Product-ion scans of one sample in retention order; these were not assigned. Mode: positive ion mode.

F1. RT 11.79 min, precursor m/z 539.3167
539.3159	406
537.3208	225
537.2689	47
382.2100	317
381.2066	999
353.2083	52
340.1622	50
339.2051	28
339.1632	67
325.1458	109
314.1456	27
313.1471	54
300.0900	26
299.1609	25
299.0913	54
297.1076	28
283.0942	45
282.2779	47
282.0864	88
281.0805	314
271.1002	33
269.0765	36
257.0840	67
244.0613	28
241.0838	39
179.0868	32
123.0391	54
105.0681	27

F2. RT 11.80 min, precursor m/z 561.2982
561.2966	999
559.4257	27
559.1183	16
558.3945	41
521.3829	20
506.2026	19
447.2534	15
434.2275	15
405.1985	41
404.1942	222
403.1897	750
403.0826	21
402.6982	21
396.2714	16
381.2074	80
348.3043	16
339.1544	24
310.3111	17
307.7601	19
250.1413	16
218.1182	21
214.0478	19
203.9974	16
182.0885	24
181.0878	21
166.0487	36
121.0321	24
107.0499	17

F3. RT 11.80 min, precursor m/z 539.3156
539.3137	693
537.5325	50
537.3204	584
383.2152	60
382.2094	328
381.2092	999
353.2136	43
341.1673	34
340.1622	51
339.1634	58
326.1501	67
325.1471	108
312.2937	39
299.0907	96
298.1133	45
297.1149	81
283.0945	88
282.2756	58
282.0845	100
281.0787	584
272.0562	44
271.1024	38
269.0826	76
257.0808	94
256.1434	31
249.1091	56
199.0414	44
143.0858	32

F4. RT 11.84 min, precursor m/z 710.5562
710.5659	999
708.1756	417
707.3597	126
707.1653	650
689.4275	147
554.5131	126
545.4286	119
532.5103	271
531.5013	207
530.4958	351
413.2469	106
381.2118	200
361.0396	106
296.2630	111
294.2815	126
276.2674	873
273.2596	154
272.2603	159
262.2529	240
259.2044	139
259.0926	175
255.1739	157
251.1611	157
251.0687	124
229.1587	137
225.0740	111
109.0999	131
95.0856	137

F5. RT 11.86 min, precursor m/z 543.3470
541.2464	26
540.5342	24
477.2921	40
476.2881	165
475.2865	480
419.2160	45
315.1561	76
314.1492	176
313.1443	814
311.2971	37
282.0810	40
281.0799	45
259.0971	56
258.0847	185
257.0818	999
242.0557	31
239.0695	40
229.1977	34
229.0826	52
217.0471	45
215.0669	64
215.0352	129
211.0747	28
203.0329	65
201.0942	22
187.0395	32
173.1317	25
163.0750	26

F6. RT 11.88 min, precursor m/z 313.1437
313.1409	999
311.1346	311
304.0158	118
286.0701	102
286.0184	129
278.1013	71
266.8854	85
259.0930	122
258.0860	176
257.0830	865
257.0337	73
251.9808	78
247.9635	80
245.0846	93
244.0065	71
243.1057	73
243.0712	109
215.0670	396
215.0374	113
213.0500	71
201.0894	122
200.0439	136
185.0618	118
173.0578	91
158.0744	80
142.0697	78
93.0671	69
80.0242	73

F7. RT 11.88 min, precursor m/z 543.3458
541.5430	70
541.3298	61
541.2819	81
540.5275	57
519.7050	41
476.2891	280
476.2405	53
475.2846	730
315.1690	40
314.1487	177
313.1434	480
297.1075	51
282.0822	72
281.0808	89
272.0558	41
271.0948	47
260.1053	41
259.0899	125
258.0838	177
257.0816	999
256.2631	47
239.0696	71
238.1083	38
217.0552	43
215.0679	139
215.0324	179
201.0928	44
161.1337	45

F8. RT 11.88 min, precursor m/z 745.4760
745.4820	999
743.6010	106
742.5963	58
742.4266	138
733.5594	60
630.3745	71
620.4688	85
619.4780	131
597.4882	122
568.3409	61
501.3548	79
466.2307	70
390.2062	55
351.2579	65
323.1430	58
313.1539	113
283.1178	61
269.1421	63
260.1067	55
252.1749	55
250.1577	60
235.0616	55
226.0825	60
201.1783	55
148.9974	368
137.0545	60
135.1178	83
122.1032	61

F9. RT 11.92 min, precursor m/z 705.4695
705.4696	999
703.5468	38
703.5087	21
703.3113	30
633.2192	28
577.5159	27
437.2204	23
395.2057	21
381.2071	24
363.1748	31
349.2131	25
341.0204	24
319.2674	26
313.1459	30
291.1197	21
285.0079	30
281.0468	25
279.0591	23
275.0923	24
255.1284	25
221.1197	23
217.1718	22
217.1223	26
189.1617	23
175.1100	21
87.0444	27
85.1032	23
81.0725	23

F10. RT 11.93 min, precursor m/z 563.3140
563.3130	974
561.4174	27
561.3010	25
405.2022	47
404.1939	241
403.1899	787
352.1203	20
336.1297	122
335.1235	712
334.1174	999
320.0966	39
319.0951	70
293.0766	33
177.0550	133

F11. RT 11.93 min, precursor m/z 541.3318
541.3344	196
475.2853	59
382.2118	126
381.2075	392
315.1487	33
314.1490	200
313.1439	999
298.1151	24
297.1129	104
281.0804	114
272.0998	33
271.0952	122
259.0948	58
258.0854	38
257.0806	190
245.0829	58
243.1013	24
229.0851	24
229.0467	23
215.0711	30
215.0333	41
161.1333	113

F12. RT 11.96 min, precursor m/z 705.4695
705.4705	999
703.4968	9
702.5739	7
702.4412	5
685.5081	5
671.4173	6
577.5221	18
565.3448	5
487.3223	5
473.2642	5
382.2102	6
373.2360	22
355.2270	16
353.2665	9
337.2698	7
334.1169	7
313.1401	12
307.1892	5
285.1557	5
283.1350	7
259.0931	8
223.0647	5
211.0966	6
194.0941	6
149.0441	5
113.0601	5

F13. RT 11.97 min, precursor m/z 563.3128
563.3151	999
561.4335	59
561.2826	34
560.5104	29
560.4675	39
429.1965	28
405.1920	51
404.1938	187
403.1886	705
336.1306	98
335.1219	639
334.1169	927
333.1199	34
320.1004	26
319.0926	69
314.1601	32
310.3156	61
307.0896	27
306.1807	31
305.0741	32
283.0178	28
253.1499	30
238.1543	32
237.1515	33
229.0818	34
177.0534	209
145.0285	30
107.0901	27

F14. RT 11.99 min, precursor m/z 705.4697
705.4686	999
703.5314	33
703.3676	41
702.5203	21
671.4338	24
579.3901	23
577.5257	25
532.3185	20
395.2631	24
381.2069	26
373.2271	23
355.2290	23
334.1216	23
313.1372	45
301.2610	20
285.0950	17
283.2576	16
255.2211	24
237.1103	24
223.0631	23
222.0701	20
201.1643	20
197.0856	26
189.0626	17
137.0970	18
118.0746	18
108.0930	17
95.0849	16

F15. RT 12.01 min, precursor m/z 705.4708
705.4704	999
703.5604	52
703.4730	58
703.3447	47
703.2819	36
702.5194	37
643.3939	39
577.5222	102
576.5204	28
543.3332	28
511.2447	42
382.2119	34
381.2142	32
359.0356	48
355.2208	32
334.1191	31
324.0882	28
313.1429	36
310.1039	55
295.2428	38
295.1603	31
291.1630	47
275.0993	31
226.9545	45
201.1296	30
182.8971	31
182.0972	32
160.1246	45

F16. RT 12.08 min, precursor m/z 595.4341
595.4346	999
593.6050	67
593.5095	64
593.4209	65
593.3904	39
593.2787	78
592.4882	220
561.4127	21
420.1863	22
405.1136	22
382.2024	33
381.2106	85
377.2655	60
376.2526	36
375.2480	185
371.1458	21
349.1513	23
343.1417	24
337.2386	26
331.2604	37
313.2641	35
310.3082	68
265.1221	23
197.0760	23
179.0954	24
121.0982	35
119.0843	28
85.0652	21

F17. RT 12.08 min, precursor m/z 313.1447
313.1469	999
311.1402	229
297.1160	83
286.0132	113
263.9994	65
258.0856	128
257.0853	260
246.0848	70
245.0766	86
243.0610	260
237.1148	65
229.0984	74
229.0482	91
225.0495	70
215.0711	84
215.0332	287
200.0439	95
193.0976	77
192.0960	67
187.1174	74
183.0781	183
175.1035	90
173.0599	114
169.0777	63
159.9771	63
125.0194	74
123.0429	62
119.0769	77

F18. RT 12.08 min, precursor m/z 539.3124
539.3136	999
537.2954	33
537.2601	68
523.2192	44
520.4771	66
502.4566	24
480.7795	22
381.2063	29
367.1374	26
339.9224	24
335.1246	40
313.1360	34
299.0858	73
283.2824	35
282.2835	65
282.0813	153
281.0786	578
264.2620	75
259.0969	37
257.0827	31
250.2521	28
249.1168	25
237.1082	39
229.0857	32
227.0855	23
214.9844	26
193.0792	22
159.1081	26

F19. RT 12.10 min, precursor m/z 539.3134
539.3127	999
537.6194	32
537.5381	35
537.3043	88
537.2603	65
536.4232	33
520.4759	71
499.2689	34
495.2003	29
381.2111	56
325.1448	33
313.1427	112
299.0886	185
283.2824	40
283.1675	36
282.2845	101
282.1361	34
282.0823	171
281.2932	32
281.0792	670
279.1153	35
264.2699	53
245.0798	34
221.1242	37
211.0944	46
191.1854	31
163.0738	30
123.0395	30

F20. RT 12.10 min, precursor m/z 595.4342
595.4345	999
593.6019	244
593.4880	331
593.4090	97
593.2864	160
592.4921	589
533.2477	61
439.0530	61
404.2126	68
381.2102	265
375.2559	279
353.2184	70
350.1405	66
339.1529	62
325.1575	73
311.3131	106
310.3073	229
307.1126	63
299.0727	73
282.1539	61
282.1235	54
260.1000	57
259.0923	125
218.1219	80
194.0951	60
189.1602	57
165.0244	54
121.1040	62

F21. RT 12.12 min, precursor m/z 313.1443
313.1456	999
311.1282	247
277.1487	59
272.0986	60
271.9973	86
260.0099	59
259.0838	62
258.0877	146
257.0825	512
245.0870	105
244.1072	70
244.0787	73
243.0707	312
237.1023	113
229.0842	78
215.0697	143
203.1476	57
201.0529	143
198.8521	67
191.0677	60
190.0561	65
185.0612	105
183.0749	68
179.1045	65
178.0871	76
138.0690	70
137.0525	86
134.0598	83

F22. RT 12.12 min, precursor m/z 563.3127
563.3140	999
561.4461	28
561.2996	50
560.5303	24
560.4691	89
534.4963	18
525.3347	18
463.3607	29
405.1931	28
404.1901	145
403.1913	438
369.2032	21
349.1652	18
336.1320	42
335.1232	60
334.1206	25
327.3401	24
325.1227	27
310.2245	22
288.2546	30
276.2681	22
259.2398	24
258.0884	25
229.0742	19
181.0885	26
161.1425	24
127.1472	17
122.0977	24

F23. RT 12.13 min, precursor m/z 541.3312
541.3282	532
539.3057	111
521.4783	181
520.4647	132
503.4639	63
502.4653	51
383.2163	51
382.2100	318
381.2076	999
339.1604	60
325.1430	80
314.1442	143
313.1442	638
299.0914	135
283.0912	80
282.0806	74
281.0789	853
280.2699	77
272.0568	82
271.0933	76
263.2578	70
262.2520	134
250.2530	67
249.2437	68
248.2396	164
243.1002	51
241.0847	59
161.1315	63

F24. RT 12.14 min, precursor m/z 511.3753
509.3058	84
509.2753	59
493.4088	61
383.2061	51
375.2546	287
369.1262	59
354.2014	50
299.0927	129
299.0680	106
284.2682	235
283.2672	209
282.0890	97
281.0817	999
281.0431	68
274.2715	78
271.9736	53
270.0760	77
269.0835	154
261.1960	50
256.2621	587
252.0695	47
251.0691	531
223.0550	59
181.0830	50
179.0659	61
157.0881	105
123.0819	80
122.1061	47

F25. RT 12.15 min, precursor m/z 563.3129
563.3132	999
561.4598	23
561.4108	14
561.3191	11
560.4712	50
560.4179	14
465.3767	10
463.3568	22
405.1937	27
404.1920	126
403.1884	481
375.1518	10
336.1241	19
335.1288	54
334.1187	110
319.0934	13
314.1472	11
282.2788	15
149.1328	10
81.0324	12

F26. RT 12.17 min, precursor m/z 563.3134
563.3138	999
561.4935	15
561.4572	19
560.4793	20
463.3511	20
405.1971	15
404.1929	179
403.1880	689
403.1420	24
338.1068	15
336.1266	64
335.1231	183
334.1189	323
319.0948	31
307.0938	15
229.0874	25
123.0809	19

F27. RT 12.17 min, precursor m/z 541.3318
541.3357	360
539.3164	125
502.4648	31
382.2100	196
381.2075	918
339.1609	71
325.1413	74
314.1439	187
313.1443	999
299.0911	63
298.1198	42
297.1129	75
282.2820	47
282.0843	69
281.0808	390
272.0529	50
271.0959	167
258.0812	47
257.0812	186
248.2372	54
245.0819	56
243.1005	43
241.0514	33
239.0758	31
229.0495	100
215.0323	61
161.1317	159
159.0790	30

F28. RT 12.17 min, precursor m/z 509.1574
507.4003	47
507.3246	43
507.2643	57
507.1788	73
427.9671	37
425.2462	46
380.0973	32
376.2517	54
375.2520	93
320.0257	35
313.1459	68
311.2931	66
300.0921	51
299.0891	109
283.2635	115
282.0815	242
281.0797	999
269.0783	62
265.0861	84
257.0890	36
256.2640	159
251.0675	616
249.1107	38
235.1267	37
229.0871	67
207.0974	48
181.0729	45
169.0004	36

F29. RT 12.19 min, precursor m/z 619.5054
619.5070	999
617.4907	843
617.4261	67
617.3858	46
617.2906	30
617.1057	45
616.5895	45
616.4631	83
582.7899	21
546.4321	33
540.0075	26
497.4145	21
466.3722	22
465.3596	38
463.3444	30
402.1466	21
382.2128	38
365.1992	22
363.2427	24
327.1727	24
321.2426	28
248.1388	21
237.1071	30
223.0937	31
221.1165	22
177.1268	32
154.0762	23
121.0972	24

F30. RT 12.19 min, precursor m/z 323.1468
323.1477	999
321.2041	82
321.1556	99
311.1296	104
300.0948	53
299.0920	155
297.1155	340
295.0826	50
294.0732	104
285.1136	204
282.0839	133
281.0802	777
271.0988	293
269.0912	57
255.0647	119
253.0905	72
241.0518	153
239.0714	185
229.0510	76
227.0683	81
217.0504	57
213.0536	145
211.0782	140
203.0365	86
202.1706	49
187.0726	62
185.0573	55
141.0712	67

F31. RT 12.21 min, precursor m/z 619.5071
619.5062	734
617.4925	999
617.3599	49
616.5829	62
616.5515	45
616.4922	36
616.4625	55
599.1367	32
552.2756	37
540.0065	48
465.3670	80
431.3479	32
407.1605	31
404.1923	28
403.1939	104
381.2278	36
359.1682	34
327.1580	35
297.1193	29
280.9970	28
259.1671	27
257.2054	29
235.1349	41
223.0858	32
193.0847	28
191.0685	27
159.0814	35
123.1191	29

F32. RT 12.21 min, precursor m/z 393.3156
393.3119	999
391.2412	136
350.1423	316
337.9181	91
337.1182	91
323.1548	112
321.0386	117
315.1392	91
303.1194	86
291.1445	91
269.1854	149
268.1825	503
253.1553	94
250.1564	159
248.0459	107
237.1437	97
227.1362	97
163.1420	117
159.1148	112
147.0055	110
140.9841	97
127.0748	86
121.1022	89
113.0625	102
111.1121	83
90.9745	99
83.0865	102
80.9529	89

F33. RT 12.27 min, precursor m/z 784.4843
782.4736	27
782.3508	26
781.4075	36
781.3594	26
712.3021	25
502.3217	40
501.3254	94
500.3163	68
499.3091	144
469.2641	25
443.2455	42
253.1760	132
252.1753	999
251.1607	47
250.1606	234
237.1511	39
237.1075	38
235.1293	51
234.1302	70
222.1256	26
220.1131	24
197.1139	44
196.1113	167
195.1044	39
183.1016	28
182.0913	25
181.0892	115
168.0804	34

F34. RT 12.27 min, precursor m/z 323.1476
323.1476	999
321.2415	60
321.1346	54
299.0936	75
297.1104	281
294.0763	149
285.1131	159
281.0822	761
271.0963	270
265.0848	66
259.0980	86
255.0684	157
253.1178	51
253.0860	284
243.0690	50
241.0482	165
239.0695	227
238.0965	73
227.0721	107
226.1014	59
219.0945	53
217.0503	77
213.0517	64
211.0765	60
200.0416	80
189.0533	74
155.0823	74
128.0586	56

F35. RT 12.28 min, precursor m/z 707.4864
707.4857	999
704.3765	11
703.5679	6
389.2986	6
385.2011	7
384.2172	6
383.2150	6
381.1969	15
381.1467	6
379.2740	6
375.2491	33
373.2323	11
368.2008	5
355.2313	6
336.2664	7
336.1247	9
311.1218	6
271.0953	7
263.2316	7
243.0842	7
228.0522	6
184.0770	7
183.0358	8
177.0924	6
147.0682	5
137.0557	7
123.0393	6
121.0277	6

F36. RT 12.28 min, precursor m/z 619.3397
619.3397	999
617.5845	53
617.4916	376
617.3691	31
617.3146	17
616.5840	148
616.4943	21
615.5863	17
599.5103	19
599.4659	19
582.2766	17
540.0091	24
519.3911	17
453.1653	17
404.1826	46
403.1866	189
397.2109	19
392.3093	17
382.2666	19
356.0608	17
345.2418	21
336.1783	18
295.1491	25
255.1502	21
249.1460	17
230.0811	18
229.0792	17
165.0516	18

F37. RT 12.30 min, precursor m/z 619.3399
619.3403	999
617.5936	26
617.4956	441
617.3745	32
617.3246	27
616.5885	160
616.4987	101
616.4507	55
615.5872	93
603.4923	26
553.3052	24
495.3958	33
461.2437	37
459.2428	25
415.3626	28
404.1960	72
403.1876	127
403.1513	35
343.1387	29
337.2711	39
326.1519	25
295.1465	33
293.2089	37
251.1607	25
219.1000	30
191.0056	26
121.0249	27
101.0711	39

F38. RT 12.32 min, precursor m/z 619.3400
619.3412	999
617.6030	34
617.4933	407
617.3812	50
617.3142	81
617.2592	33
616.5887	138
616.4815	47
616.4363	28
615.5776	110
615.4938	54
562.2989	32
559.4767	25
503.3636	25
459.2197	25
403.1866	232
384.0839	29
323.1527	27
297.1147	30
261.2253	36
257.1731	27
233.2173	27
224.1059	37
207.1050	32
165.1344	28
152.0681	39
109.1038	33
83.0833	24

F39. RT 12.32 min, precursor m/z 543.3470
543.3487	738
541.5458	70
541.3260	222
541.2529	59
540.3179	420
523.4825	52
420.2265	90
419.2226	193
382.2104	136
381.2064	344
339.1569	59
314.1470	254
313.1437	999
311.2958	68
297.1105	125
283.2578	50
282.0811	82
281.0869	127
271.0955	124
259.0976	176
257.0807	129
244.0630	70
217.0464	74
215.0344	60
203.0324	62
197.0811	78
161.1344	82
137.0553	52

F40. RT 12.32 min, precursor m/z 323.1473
323.1461	999
321.2136	97
321.1487	100
311.1317	129
300.0905	84
299.0872	77
297.1113	470
295.0808	69
285.1151	227
282.0845	189
281.0794	776
271.0958	114
261.8830	70
259.0978	84
256.0818	81
255.0622	170
243.0645	81
241.0935	79
241.0485	225
239.0703	376
227.0721	86
227.0282	70
213.0522	106
211.0731	224
209.0795	80
185.0638	76
183.0743	141
159.0421	71

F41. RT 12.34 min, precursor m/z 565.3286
565.3278	455
563.3134	999
446.1723	20
406.1956	20
405.2159	20
404.1926	232
403.1872	784
335.1247	71
313.2813	22
310.3161	24
237.1161	22
235.1274	23
229.0808	25
157.0876	20
149.0972	22

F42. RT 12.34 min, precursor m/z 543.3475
543.3454	246
541.4393	46
541.3272	485
541.2319	59
540.5303	98
540.3204	157
522.4905	40
419.2252	62
382.2094	201
381.2071	999
353.2061	34
340.1656	45
339.1590	108
325.1401	121
314.1589	33
313.1440	251
299.1370	31
297.1069	53
283.0896	32
281.0813	86
271.0953	36
269.1547	33
269.0803	50
257.0815	143
241.0844	47
223.0930	31
147.1134	45
123.0439	44

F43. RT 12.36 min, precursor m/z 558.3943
558.3925	117
403.1883	490
398.2554	44
397.2550	245
396.2540	999
389.1703	21
329.1939	25
328.1947	58
234.1143	46
206.1548	21
167.0496	55
166.0507	411
163.1471	106
161.1326	24
150.0558	74
122.0336	26
121.0278	233
107.0855	44
81.0703	23

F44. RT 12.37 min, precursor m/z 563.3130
563.3129	999
405.1948	27
404.1924	157
403.1879	508
397.2638	11

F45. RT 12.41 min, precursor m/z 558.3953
558.3947	809
555.5262	32
403.1890	255
398.2655	32
397.2567	513
396.2527	999
328.1911	119
327.1529	32
311.1437	35
280.3085	32
251.1281	36
234.1168	62
197.0957	34
189.0901	35
167.0531	49
166.0501	915
163.1492	97
161.1316	83
150.0558	97
133.1018	35
131.0866	56
122.0310	38
121.1019	50
121.0283	493
119.0912	31
107.0846	68
82.0741	44
81.0692	137

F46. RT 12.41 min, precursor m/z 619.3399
619.3423	866
617.5672	204
617.4850	999
617.3130	119
616.5795	478
616.4629	106
616.2804	136
615.5815	307
615.4927	96
590.0178	90
573.5134	79
572.3773	83
495.4243	123
461.2242	90
421.2037	85
407.2243	98
404.1879	184
403.1892	353
402.1995	79
381.2013	129
332.1281	90
315.2272	77
295.1209	96
263.1227	90
209.0775	115
195.0700	77
155.0761	81
107.0878	77

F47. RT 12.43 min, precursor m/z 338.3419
338.3447	999
336.1770	134
322.3205	99
322.1372	71
321.3114	207
312.9973	83
303.2927	136
279.2361	117
279.0902	87
274.9058	60
267.0978	69
260.1097	94
249.1543	69
246.2235	78
229.0555	150
226.2166	85
223.2474	81
223.0473	85
221.1191	157
198.1917	106
181.0867	67
177.1645	99
114.0864	85
111.0792	69
98.0676	94
97.1014	203
83.0840	219
81.0680	85

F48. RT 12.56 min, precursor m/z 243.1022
243.1030	584
230.8718	44
228.8983	62
228.0391	54
227.0680	100
212.0809	48
211.0729	102
203.0696	86
201.0504	92
200.0452	77
199.0758	59
190.0583	93
189.0561	999
187.0401	125
186.0639	51
185.0560	45
179.9778	53
175.0411	84
173.0605	144
171.0789	59
171.0437	43
160.9787	62
159.0430	96
155.0827	54
153.0659	40
147.0473	105
131.0483	276
91.0407	46

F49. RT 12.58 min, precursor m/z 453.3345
453.3360	999
451.2319	128
451.1925	55
411.1178	32
383.1137	35
361.1559	32
337.1966	33
327.1423	44
325.1649	33
323.1488	41
279.1678	32
268.1228	39
259.1010	146
229.0831	109
228.0593	34
211.0971	81
209.0807	39
205.0504	36
195.1040	43
188.0409	93
187.0368	430
179.0980	34
175.0431	31
149.1334	42
137.0593	43
123.0442	46
111.0781	30
98.1026	31

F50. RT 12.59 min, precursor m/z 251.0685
251.0701	999
235.1267	107
234.1897	73
208.0153	73
193.1284	64
193.0907	66
171.9792	62
164.9664	78
163.1094	89
137.0592	94
135.1110	73
123.1199	98
120.0478	103
109.1024	48
83.0852	62
82.9451	57

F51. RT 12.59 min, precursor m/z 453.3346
453.3367	999
451.3782	23
451.2789	42
451.2321	125
430.7645	18
383.2720	20
381.1881	20
379.1673	19
325.1531	23
323.1535	28
301.2414	18
267.1219	28
263.1286	19
259.0953	55
229.0860	52
229.0391	18
224.0587	19
221.1207	20
205.0407	29
197.0073	18
193.0811	30
188.0370	50
187.0368	591
175.1077	26
173.1163	21
139.0693	17
123.1162	18
123.0378	38

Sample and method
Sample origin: Citrus sinensis
Mass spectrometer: maXis 4G
Preparation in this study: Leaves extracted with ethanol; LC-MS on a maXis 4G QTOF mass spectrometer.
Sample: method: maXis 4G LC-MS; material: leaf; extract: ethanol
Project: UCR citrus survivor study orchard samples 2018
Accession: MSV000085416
